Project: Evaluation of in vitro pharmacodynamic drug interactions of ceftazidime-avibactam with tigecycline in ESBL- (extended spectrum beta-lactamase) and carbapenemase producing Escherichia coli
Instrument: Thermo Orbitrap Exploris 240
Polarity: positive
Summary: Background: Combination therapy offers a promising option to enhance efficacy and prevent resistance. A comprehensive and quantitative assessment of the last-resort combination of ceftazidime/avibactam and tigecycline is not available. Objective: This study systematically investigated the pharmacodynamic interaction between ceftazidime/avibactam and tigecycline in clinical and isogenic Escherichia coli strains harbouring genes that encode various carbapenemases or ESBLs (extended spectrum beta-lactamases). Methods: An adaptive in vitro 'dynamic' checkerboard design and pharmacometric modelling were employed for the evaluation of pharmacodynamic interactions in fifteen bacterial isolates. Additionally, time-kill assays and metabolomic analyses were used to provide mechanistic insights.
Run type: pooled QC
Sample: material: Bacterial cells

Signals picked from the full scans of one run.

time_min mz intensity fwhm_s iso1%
1.60 373.1968 1.0e6 6 17
1.60 178.1338 1.0e6 5 -
1.60 171.1128 9.5e5 6 -
1.60 86.0600 8.9e5 5 -
1.62 243.1492 1.9e6 6 16
1.63 280.1655 1.7e6 5 14
1.63 381.1633 1.5e6 5 13
1.63 170.1175 1.4e6 5 -
1.63 397.1372 8.5e5 5 -
1.65 359.1812 7.6e6 5 16
1.65 603.3596 2.7e6 4 30
1.65 359.2176 1.5e6 4 -
1.65 341.1707 8.3e5 5 -
1.66 257.1495 5.8e6 5 13
1.66 271.1652 4.4e6 5 14
1.66 243.1703 2.9e6 5 -
1.66 329.2070 2.5e6 5 -
1.66 416.2391 2.3e6 5 -
1.66 363.1914 1.6e6 5 -
1.66 239.1390 1.2e6 11 -
1.66 589.3797 1.0e6 6 -
1.66 279.1326 9.3e5 5 -
1.66 140.0705 6.8e5 5 -
1.68 340.2230 6.9e6 5 -
1.68 344.2179 6.1e6 4 20
1.68 552.3389 5.6e6 3 -
1.68 315.1913 3.8e6 4 -
1.68 345.2020 3.2e6 4 -
1.68 402.2235 2.7e6 5 -
1.68 414.2596 2.7e6 4 -
1.68 305.1492 2.6e6 3 -
1.68 349.1757 2.3e6 4 -
1.68 293.1491 2.1e6 7 -
1.68 411.2602 2.1e6 5 -
1.68 400.2442 2.0e6 4 -
1.68 329.1706 1.5e6 16 -
1.68 402.2385 1.5e6 4 -
1.68 420.2494 1.4e6 5 -
1.68 325.1758 1.1e6 6 -
1.68 169.0971 1.1e6 6 -
1.68 442.2545 1.0e6 3 -
1.68 388.2231 1.0e6 3 -
1.68 214.1074 9.9e5 4 -
1.68 285.1808 9.9e5 4 -
1.68 425.2757 9.7e5 5 -
1.68 406.2335 9.3e5 4 -
1.68 430.2546 9.2e5 3 -
1.68 212.0917 8.7e5 5 -
1.68 501.2915 8.7e5 5 -
1.68 354.2024 8.0e5 3 -
1.69 386.2285 7.1e6 4 -
1.69 197.1284 7.0e6 4 -
1.69 215.1390 7.0e6 6 -
1.69 247.1111 6.6e6 4 -
1.69 324.1917 5.8e6 4 -
1.69 291.1338 5.7e6 4 -
1.69 355.1651 5.6e6 3 -
1.69 225.1233 5.3e6 4 -
1.69 328.1867 5.2e6 5 15
1.69 295.1109 5.2e6 3 -
1.69 72.0807 4.8e6 7 -
1.69 485.2600 4.8e6 5 -
1.69 211.1077 4.6e6 5 -
1.69 261.0903 4.1e6 4 -
1.69 343.1865 4.0e6 4 -
1.69 484.2653 3.9e6 3 -
1.69 390.2022 3.8e6 3 30
1.69 618.3131 3.8e6 3 -
1.69 338.2073 3.1e6 4 -
1.69 183.1127 2.9e6 5 -
1.69 301.1756 2.7e6 4 -
1.69 272.1029 2.7e6 4 -
1.69 457.2655 2.7e6 3 -
1.69 327.1337 2.7e6 3 -
1.69 570.3493 2.4e6 4 -
1.69 424.2442 2.4e6 4 -
1.69 242.1500 2.3e6 3 -
1.69 413.2394 2.3e6 4 -
1.69 189.1022 2.3e6 5 -
1.69 172.0968 2.1e6 5 -
1.69 372.2128 2.1e6 4 -
1.69 600.3604 2.1e6 4 -
1.69 123.0552 2.1e6 4 -
1.69 326.1709 2.0e6 5 -
1.69 208.0968 2.0e6 4 -
1.69 330.2023 2.0e6 4 -
1.69 371.2289 2.0e6 4 -
1.69 365.1706 2.0e6 4 -
1.69 408.2128 1.9e6 5 -
1.69 377.1706 1.9e6 4 -
1.69 347.1962 1.8e6 3 -
1.69 600.3961 1.8e6 5 34
1.69 570.3134 1.7e6 3 -
1.69 137.1072 1.7e6 9 -
1.69 364.1843 1.6e6 5 -
1.69 346.1759 1.6e6 3 -
1.69 228.1342 1.6e6 6 -
1.69 378.1481 1.6e6 4 -
1.69 167.0814 1.6e6 5 -
1.69 468.2342 1.6e6 4 -
1.69 596.3648 1.5e6 3 -
1.69 287.1601 1.5e6 5 -
1.69 313.1758 1.5e6 4 -
1.69 296.1967 1.4e6 3 -
1.69 496.2763 1.4e6 3 -
1.69 146.0600 1.3e6 3 -
1.69 351.1913 1.3e6 5 -
1.69 157.0971 1.2e6 5 -
1.69 385.2446 1.2e6 4 -
1.69 233.0954 1.1e6 5 -
1.69 231.1127 1.1e6 4 -
1.69 568.2974 1.1e6 4 -
1.69 323.1600 1.1e6 4 -
1.69 404.2180 1.1e6 4 -
1.69 324.2280 1.0e6 4 -
1.69 372.1920 1.0e6 3 -
1.69 322.1762 9.9e5 3 -
1.69 380.1583 9.8e5 5 -
1.69 367.1859 9.3e5 5 -
1.69 225.1598 9.1e5 5 -
1.69 686.3991 8.7e5 6 -
1.69 84.0430 7.9e5 4 -
1.69 254.1499 7.8e5 20 -
1.69 478.2542 7.7e5 5 -
1.69 323.1963 7.5e5 5 -
1.69 182.0811 7.2e5 17 -
1.69 143.0814 6.5e5 5 -
1.69 253.1548 6.3e5 10 -
1.69 365.2068 6.3e5 6 -
1.69 256.1656 6.2e5 19 -
1.69 388.1873 6.2e5 5 -
1.69 305.1705 6.2e5 6 -
1.69 317.1705 6.1e5 4 -
1.69 464.2387 5.9e5 7 -
1.71 210.1349 7.3e6 3 -
1.71 412.2230 6.5e6 4 27
1.71 620.3650 4.5e6 4 31
1.71 201.1233 3.2e6 4 -
1.71 572.3652 2.9e6 5 27
1.71 229.1182 2.6e6 15 -
1.71 669.4174 2.4e6 5 -
1.71 683.4333 2.4e6 4 -
1.71 60.0443 1.9e6 17 -
1.71 455.3227 1.9e6 5 -
1.71 685.4491 1.9e6 5 -
1.71 126.0549 1.8e6 5 -
1.71 443.3228 1.8e6 4 -
1.71 782.5017 1.8e6 4 -
1.71 552.3753 1.7e6 6 -
1.71 699.4642 1.5e6 3 -
1.71 235.1077 1.4e6 5 -
1.71 618.3517 1.2e6 4 -
1.71 657.4180 1.1e6 4 -
1.71 187.1076 9.9e5 5 -
1.71 310.2124 9.8e5 4 -
1.71 592.3453 9.2e5 4 -
1.71 634.3800 7.8e5 6 -
1.71 98.0600 6.0e5 21 -
1.72 489.2738 6.0e6 5 24
1.72 482.2971 1.0e6 7 -
1.72 249.1598 7.7e5 4 -
1.74 185.0920 6.0e6 5 10
1.74 227.1026 5.1e6 7 12
1.74 209.0920 3.5e6 7 -
1.74 171.1492 1.5e6 5 -
1.74 195.1127 1.5e6 43 -
1.74 303.1549 1.1e6 3 -
1.74 650.3754 9.5e5 6 43
1.74 169.1334 7.9e5 6 -
1.75 100.0756 6.3e6 6 -
1.75 406.1972 5.2e6 6 20
1.75 382.1397 4.7e6 5 19
1.75 784.5538 1.6e6 18 -
1.75 245.1776 1.4e6 21 -
1.75 245.1925 1.2e6 14 -
1.75 655.4383 1.0e6 12 37
1.75 364.1290 9.1e5 5 -
1.75 769.5253 8.4e5 13 -
1.75 226.1186 7.9e5 5 -
1.75 626.3176 6.7e5 5 36
1.75 330.2295 6.5e5 19 -
1.75 469.2290 6.1e5 5 -
1.77 220.1179 1.1e6 7 -
1.77 881.6060 1.1e6 6 63
1.77 783.5406 8.0e5 6 -
1.77 263.1500 6.9e5 6 -
1.77 150.0770 6.8e5 5 -
1.78 385.1969 5.4e6 17 19
1.78 560.4014 1.4e6 15 -
1.78 369.1656 1.1e6 17 -
1.78 129.0657 1.0e6 6 -
1.78 156.1130 1.0e6 6 -
1.78 351.1550 7.2e5 5 -
1.80 629.3745 9.6e5 13 38
1.80 573.3488 6.6e5 10 -
1.81 643.4383 1.3e6 15 -
1.81 175.1077 8.9e5 11 -
1.81 176.0916 8.1e5 7 -
1.81 158.0811 8.0e5 6 -
1.83 227.0815 2.6e6 5 -
